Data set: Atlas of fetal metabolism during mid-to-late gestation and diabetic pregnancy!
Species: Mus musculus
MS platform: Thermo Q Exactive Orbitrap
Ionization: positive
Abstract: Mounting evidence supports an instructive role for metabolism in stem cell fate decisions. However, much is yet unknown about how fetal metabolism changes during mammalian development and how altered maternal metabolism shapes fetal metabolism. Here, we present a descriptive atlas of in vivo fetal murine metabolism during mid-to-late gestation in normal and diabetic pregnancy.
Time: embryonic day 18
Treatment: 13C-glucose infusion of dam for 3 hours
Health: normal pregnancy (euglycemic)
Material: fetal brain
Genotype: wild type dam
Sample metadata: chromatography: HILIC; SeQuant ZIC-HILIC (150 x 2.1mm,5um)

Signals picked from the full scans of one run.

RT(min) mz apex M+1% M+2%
20.75 362.8960 1.1e4 - -
20.75 262.9371 8.4e3 - -
20.75 264.9325 6.1e3 - -
20.75 358.8866 5.1e3 - -
20.75 296.9165 5.1e3 - -
20.75 463.1444 4.5e3 - -
20.75 164.0240 3.9e3 - -
20.80 212.0595 6.0e4 - -
20.80 180.1012 5.2e3 - -
20.80 225.0194 5.1e3 - -
20.80 239.9311 5.0e3 - -
20.80 171.0876 4.5e3 - -
20.80 116.1068 4.4e3 - -
20.80 206.1382 3.9e3 - -
20.86 340.9141 1.7e4 - -
20.86 212.0508 1.5e4 - -
20.86 198.9610 1.1e4 - -
20.86 250.9322 7.8e3 - -
20.86 280.9824 5.0e3 - -
20.92 212.0719 2.1e4 - -
20.92 282.9238 7.1e3 - -
20.92 536.1625 4.9e3 - -
20.98 218.9477 2.3e4 - -
20.98 325.9590 8.0e3 - -
20.98 321.9110 7.6e3 - -
20.98 306.9270 6.6e3 - -
21.03 145.0183 2.0e4 - -
21.03 228.9498 1.1e4 - -
21.03 406.8856 9.1e3 - -
21.03 162.0699 9.0e3 - -
21.09 277.1978 4.5e3 - -
21.15 201.9721 5.9e3 - -
21.15 213.1840 4.7e3 - -
21.15 353.2052 4.4e3 - -
21.15 137.0244 4.3e3 - -
21.21 142.0050 2.6e4 - -
21.21 184.9606 9.1e3 - -
21.21 188.9408 7.6e3 - -
21.21 278.9267 6.7e3 - -
21.21 108.0807 5.5e3 - -
